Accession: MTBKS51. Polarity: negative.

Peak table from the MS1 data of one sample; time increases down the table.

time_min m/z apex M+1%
0.08 132.870 5.1e0 -
0.10 229.015 6.1e0 -
0.10 182.954 3.0e0 -
0.11 218.863 8.1e0 -
0.11 161.895 4.1e0 -
0.12 146.890 5.1e0 -
0.12 104.930 2.0e0 -
0.13 294.846 4.1e0 -
0.14 146.937 1.9e1 -
0.14 210.950 7.1e0 -
0.14 102.946 2.6e1 -
0.14 100.952 4.1e0 -
0.14 182.902 3.0e0 -
0.15 101.942 4.1e0 -
0.16 188.861 4.8e0 -
0.17 190.925 2.3e1 -
0.17 162.981 1.7e1 -
0.17 164.894 6.1e0 -
0.17 115.919 4.1e0 -
0.17 118.946 4.1e0 -
0.18 116.927 1.8e1 -
0.18 178.977 1.3e1 -
0.18 134.869 4.1e0 -
0.19 117.937 4.1e0 -
0.19 182.902 3.0e0 -
0.19 150.914 6.1e0 -
0.19 458.749 2.0e0 -
0.20 424.781 3.0e0 -
0.22 132.872 4.1e0 -
0.23 218.871 9.1e0 -
0.24 173.868 1.2e1 -
0.24 210.940 6.1e0 -
0.24 122.893 3.0e0 -
0.25 159.889 6.1e0 -
0.25 116.930 1.1e1 -
0.25 145.930 8.1e0 -
0.26 134.986 1.6e1 -
0.26 118.958 3.0e0 -
0.27 190.923 1.7e1 -
0.29 180.897 9.1e0 -
